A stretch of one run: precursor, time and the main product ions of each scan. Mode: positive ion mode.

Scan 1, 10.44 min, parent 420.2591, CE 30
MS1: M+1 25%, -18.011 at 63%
strong (>30%): 77.106 97.065 131.084 165.918

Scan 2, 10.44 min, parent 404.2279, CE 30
strong (>30%): 88.112 97.064 203.040 382.468

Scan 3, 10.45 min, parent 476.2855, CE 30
strong (>30%): 59.060 88.112 136.158 202.850 443.778

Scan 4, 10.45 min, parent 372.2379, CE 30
strong (>30%): 74.096 88.112 129.054
medium (5-30%): 70.991 107.947 357.212

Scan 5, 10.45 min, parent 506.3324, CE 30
strong (>30%): 88.112 97.065 99.044 276.187

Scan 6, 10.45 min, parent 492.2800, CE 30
strong (>30%): 59.060 88.112 97.065 102.128

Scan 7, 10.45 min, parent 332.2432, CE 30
strong (>30%): 88.112 97.050 121.101 169.086 271.268

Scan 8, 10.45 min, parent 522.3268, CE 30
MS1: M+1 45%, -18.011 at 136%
strong (>30%): 55.926 59.157 70.124 81.990 91.295 157.523 181.607

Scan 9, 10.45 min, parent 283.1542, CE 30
strong (>30%): 55.284 61.947 66.033 66.453 82.097 109.162 126.174

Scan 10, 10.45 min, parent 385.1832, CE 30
strong (>30%): 88.112 97.065 121.884 320.397

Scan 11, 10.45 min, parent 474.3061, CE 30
strong (>30%): 88.112
medium (5-30%): 59.060 167.864 323.848

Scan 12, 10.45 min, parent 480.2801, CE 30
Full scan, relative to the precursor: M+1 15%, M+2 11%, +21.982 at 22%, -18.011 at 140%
strong (>30%): 59.060 79.925 88.112 286.052 343.816

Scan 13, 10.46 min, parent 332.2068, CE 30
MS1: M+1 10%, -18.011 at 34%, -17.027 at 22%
strong (>30%): 56.266 73.313 171.693 213.497 216.888

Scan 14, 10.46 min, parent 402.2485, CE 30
strong (>30%): 59.061 88.112 230.847 252.967 371.868

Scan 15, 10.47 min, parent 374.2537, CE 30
strong (>30%): 74.096 88.112 256.008
medium (5-30%): 149.842

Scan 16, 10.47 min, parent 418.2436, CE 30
strong (>30%): 51.280 74.096 88.112 123.593 135.539 208.692 290.133 300.660

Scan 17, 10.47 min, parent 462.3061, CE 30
strong (>30%): 88.112 101.059 102.128 135.063 140.151 146.959 227.886 265.304

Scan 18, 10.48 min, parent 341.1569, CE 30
strong (>30%): 57.734 64.489 65.244 65.800 78.503 99.803 121.925 123.081 172.321 291.603

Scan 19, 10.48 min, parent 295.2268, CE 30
strong (>30%): 111.132

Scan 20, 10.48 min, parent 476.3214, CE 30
strong (>30%): 59.060 74.097 113.059 134.886 251.296

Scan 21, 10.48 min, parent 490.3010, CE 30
strong (>30%): 56.759 59.060 66.976 88.112 99.157 116.811 180.547

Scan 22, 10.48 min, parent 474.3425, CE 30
strong (>30%): 59.060 88.112
medium (5-30%): 56.415 67.215 85.583 105.993 124.662 160.327

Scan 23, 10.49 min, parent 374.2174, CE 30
strong (>30%): 88.112 97.064 290.684 305.752 305.802 311.034 347.021
medium (5-30%): 61.065

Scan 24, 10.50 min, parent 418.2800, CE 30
strong (>30%): 59.060 88.112 102.127 106.114 207.817
medium (5-30%): 195.982

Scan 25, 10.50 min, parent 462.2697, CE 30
strong (>30%): 88.112 97.065 102.127 284.913 399.968

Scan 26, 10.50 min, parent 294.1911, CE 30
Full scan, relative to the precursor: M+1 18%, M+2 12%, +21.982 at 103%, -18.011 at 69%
strong (>30%): 54.796 79.496 111.614 222.472 276.589

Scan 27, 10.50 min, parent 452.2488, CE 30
strong (>30%): 84.192 92.165 96.453 133.087 276.220

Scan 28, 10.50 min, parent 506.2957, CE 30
strong (>30%): 88.112
medium (5-30%): 54.723 54.750 79.377 101.059 139.472 149.656 194.479 297.445 323.746

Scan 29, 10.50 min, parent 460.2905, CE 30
strong (>30%): 52.930 59.060 88.112 102.128 108.056 119.085 159.065 159.826 222.076 308.010 383.318

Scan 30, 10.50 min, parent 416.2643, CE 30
strong (>30%): 88.112
medium (5-30%): 59.061 65.612 80.831 100.918 187.683

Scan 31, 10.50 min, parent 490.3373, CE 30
strong (>30%): 59.060 88.112 102.128
medium (5-30%): 142.936

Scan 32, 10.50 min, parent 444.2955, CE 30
strong (>30%): 59.061 74.078 88.112 102.127 274.265 410.467

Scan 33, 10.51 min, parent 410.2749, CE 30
strong (>30%): 80.604 88.852 96.428 127.363 211.417

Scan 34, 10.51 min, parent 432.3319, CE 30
strong (>30%): 88.112
medium (5-30%): 139.808 231.879

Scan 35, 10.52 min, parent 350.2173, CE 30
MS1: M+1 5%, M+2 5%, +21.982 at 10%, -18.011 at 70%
strong (>30%): 98.081 99.044 109.065 138.822 169.825

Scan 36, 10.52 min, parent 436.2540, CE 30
strong (>30%): 149.023
medium (5-30%): 90.901 167.033 187.946 305.162

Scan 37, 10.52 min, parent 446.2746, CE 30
strong (>30%): 88.112 231.337 391.174 431.320
medium (5-30%): 65.488 65.593

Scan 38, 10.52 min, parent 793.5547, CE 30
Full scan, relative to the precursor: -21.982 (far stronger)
strong (>30%): 146.982 184.073 610.489
medium (5-30%): 86.096 587.503 588.507 609.485 733.476 734.482 793.558
weak (<5%): 109.101 147.986 466.242 611.492

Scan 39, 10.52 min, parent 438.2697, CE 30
strong (>30%): 59.060 119.875 133.086 223.181 239.150

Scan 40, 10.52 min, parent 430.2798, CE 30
strong (>30%): 71.244 71.369 88.112 205.295 280.791 405.085

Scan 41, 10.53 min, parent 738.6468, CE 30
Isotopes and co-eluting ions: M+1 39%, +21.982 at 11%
strong (>30%): 184.073
weak (<5%): 86.096

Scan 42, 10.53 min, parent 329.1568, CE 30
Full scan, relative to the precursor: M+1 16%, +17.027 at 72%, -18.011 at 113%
strong (>30%): 51.984 91.414 104.141 152.818 155.334

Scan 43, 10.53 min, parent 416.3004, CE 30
strong (>30%): 75.427 76.497 76.776 88.112 184.103 239.353

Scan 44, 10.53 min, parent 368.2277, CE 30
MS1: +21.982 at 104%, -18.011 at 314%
strong (>30%): 59.636 66.731 67.287 73.309 74.135 78.784 82.365 89.978 120.983 170.388 171.518 202.850 233.318 272.546

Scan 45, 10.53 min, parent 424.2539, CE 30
strong (>30%): 59.061 72.326 102.552 133.086 136.766 176.682

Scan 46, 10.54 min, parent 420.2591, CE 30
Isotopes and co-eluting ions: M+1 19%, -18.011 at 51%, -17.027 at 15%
strong (>30%): 59.060 97.065 247.775 276.826

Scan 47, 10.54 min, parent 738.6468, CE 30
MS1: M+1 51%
strong (>30%): 184.073
medium (5-30%): 185.077
weak (<5%): 86.096

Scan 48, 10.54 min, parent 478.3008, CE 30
strong (>30%): 88.112
medium (5-30%): 59.060 70.653 73.068 87.196 103.185 133.455

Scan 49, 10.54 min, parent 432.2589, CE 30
strong (>30%): 59.060 88.112 324.192
medium (5-30%): 94.034 278.109

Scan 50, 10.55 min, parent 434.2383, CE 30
strong (>30%): 74.096 79.992 88.112 97.065 111.136 123.081

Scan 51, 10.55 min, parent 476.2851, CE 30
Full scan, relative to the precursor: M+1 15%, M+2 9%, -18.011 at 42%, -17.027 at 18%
strong (>30%): 55.113 59.060 67.041 412.763

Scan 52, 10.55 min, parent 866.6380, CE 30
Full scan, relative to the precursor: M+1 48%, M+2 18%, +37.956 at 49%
strong (>30%): 184.073
medium (5-30%): 98.873 308.427

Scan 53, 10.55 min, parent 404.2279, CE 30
strong (>30%): 77.206 88.112 98.831
medium (5-30%): 89.876 135.239

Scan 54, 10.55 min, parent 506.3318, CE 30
strong (>30%): 69.830 88.112 97.064 167.245 309.229

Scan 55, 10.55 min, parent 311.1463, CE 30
strong (>30%): 56.605 77.954 140.017 218.725

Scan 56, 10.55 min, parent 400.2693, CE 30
strong (>30%): 88.112 102.128 111.844 143.844 199.115 210.826 239.086

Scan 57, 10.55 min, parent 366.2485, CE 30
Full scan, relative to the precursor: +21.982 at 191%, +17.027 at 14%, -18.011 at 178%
strong (>30%): 55.422 66.720 75.910 100.203

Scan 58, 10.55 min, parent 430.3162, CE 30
strong (>30%): 59.061 62.567 88.112 90.334 95.532 107.119

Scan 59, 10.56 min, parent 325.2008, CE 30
strong (>30%): 67.651 97.065 100.700 143.766 146.197 185.687

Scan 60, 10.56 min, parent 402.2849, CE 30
strong (>30%): 63.271 65.286 69.181 88.112 105.454 114.681 117.983 144.200 205.476 276.369

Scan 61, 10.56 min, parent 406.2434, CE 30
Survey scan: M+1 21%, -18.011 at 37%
strong (>30%): 55.909 62.849 75.111 87.961 114.262 312.478

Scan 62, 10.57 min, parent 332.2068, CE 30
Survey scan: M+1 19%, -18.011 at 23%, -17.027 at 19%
strong (>30%): 88.112 88.492 89.911 101.299 108.650 114.806 126.300 316.081

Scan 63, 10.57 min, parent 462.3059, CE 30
strong (>30%): 102.128 252.044 300.997 343.350 392.096 433.018

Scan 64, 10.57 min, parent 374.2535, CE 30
strong (>30%): 88.112 165.571

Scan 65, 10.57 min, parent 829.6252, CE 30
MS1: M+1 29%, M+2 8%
strong (>30%): 184.073
medium (5-30%): 146.982 185.077 647.501 771.562
weak (<5%): 121.101 625.524

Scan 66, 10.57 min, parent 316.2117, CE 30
strong (>30%): 67.965 79.936 102.091 212.159 238.998 316.216

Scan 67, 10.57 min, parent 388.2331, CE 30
strong (>30%): 88.112
medium (5-30%): 52.690 55.643 64.649 72.008 79.548 111.813 153.758 199.503 349.454

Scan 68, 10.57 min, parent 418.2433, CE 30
strong (>30%): 50.448 61.643 84.818 88.112 117.795 120.897

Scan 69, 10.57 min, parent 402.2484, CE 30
strong (>30%): 62.300 88.112 98.693 152.409 319.607

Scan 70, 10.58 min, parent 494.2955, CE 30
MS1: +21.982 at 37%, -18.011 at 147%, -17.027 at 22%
strong (>30%): 55.567 84.906 131.653 182.042

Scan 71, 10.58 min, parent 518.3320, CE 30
strong (>30%): 65.145 74.386 80.035 88.111 115.776 129.484

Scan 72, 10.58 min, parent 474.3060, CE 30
strong (>30%): 68.996 88.112 99.043 116.891 146.091

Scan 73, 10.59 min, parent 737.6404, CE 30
strong (>30%): 184.073
weak (<5%): 86.096

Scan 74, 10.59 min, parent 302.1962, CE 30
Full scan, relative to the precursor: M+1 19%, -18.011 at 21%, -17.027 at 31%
strong (>30%): 118.758

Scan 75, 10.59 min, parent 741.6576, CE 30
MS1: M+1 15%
strong (>30%): 184.073 185.077
medium (5-30%): 186.078
weak (<5%): 86.096 125.000 187.081 600.508

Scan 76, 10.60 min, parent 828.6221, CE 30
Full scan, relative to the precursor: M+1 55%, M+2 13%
strong (>30%): 146.981 184.073 647.501
medium (5-30%): 185.077 386.968 625.525 648.507 771.493 772.562
weak (<5%): 340.208

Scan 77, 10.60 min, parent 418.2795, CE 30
strong (>30%): 63.937 88.112 190.183 270.122 293.773

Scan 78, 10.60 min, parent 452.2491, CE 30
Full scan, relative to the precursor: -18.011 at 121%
strong (>30%): 68.962 89.060 97.064 130.017

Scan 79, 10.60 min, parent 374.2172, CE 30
strong (>30%): 76.995 88.112 146.192 256.813 328.982 341.962

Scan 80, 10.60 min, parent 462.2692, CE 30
strong (>30%): 88.112 134.902 160.894 379.712

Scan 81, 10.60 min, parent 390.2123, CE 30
strong (>30%): 149.023
medium (5-30%): 88.112 129.089 146.919 167.035 240.003

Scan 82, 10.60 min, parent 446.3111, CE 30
strong (>30%): 72.899 81.981 88.112 393.034

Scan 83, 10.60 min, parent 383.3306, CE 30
strong (>30%): 383.331
medium (5-30%): 61.039 123.082

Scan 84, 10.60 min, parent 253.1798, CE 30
strong (>30%): 141.045 147.964 175.112 234.992

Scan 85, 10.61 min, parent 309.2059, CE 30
strong (>30%): 71.606 72.587 103.504 260.435

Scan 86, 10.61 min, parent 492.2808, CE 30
strong (>30%): 64.923 102.127 143.846 412.784

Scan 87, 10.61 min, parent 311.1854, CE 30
strong (>30%): 78.304 109.101 295.143

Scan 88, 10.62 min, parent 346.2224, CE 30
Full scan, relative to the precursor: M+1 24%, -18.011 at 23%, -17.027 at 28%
strong (>30%): 55.385 56.757 63.949 97.065 111.325 187.736 296.550

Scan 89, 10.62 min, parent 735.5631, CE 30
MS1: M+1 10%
strong (>30%): 184.073 185.076
medium (5-30%): 186.078
weak (<5%): 86.096 184.052

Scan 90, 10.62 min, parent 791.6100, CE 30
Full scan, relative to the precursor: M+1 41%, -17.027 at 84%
strong (>30%): 146.982 184.073 587.503 609.485 733.475
medium (5-30%): 86.096 185.077
weak (<5%): 95.086 99.108 109.101 465.239 490.333 609.358 650.525

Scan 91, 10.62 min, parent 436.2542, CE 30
strong (>30%): 149.024 167.035
medium (5-30%): 101.060 295.144 297.060 346.168

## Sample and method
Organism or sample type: Caenorhabditis elegans
Instrument: Thermo Orbitrap ID-X Tribrid
Study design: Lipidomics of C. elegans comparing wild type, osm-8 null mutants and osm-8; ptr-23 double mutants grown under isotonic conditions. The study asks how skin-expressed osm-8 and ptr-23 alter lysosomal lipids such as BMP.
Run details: method: positive mode lipidomics, C18; genotype: osm-8(dr170) mutant; material: whole worms (day 1 adults); time: day 1 adult; medium: NGM plates with OP50, 51 mM NaCl
Dataset: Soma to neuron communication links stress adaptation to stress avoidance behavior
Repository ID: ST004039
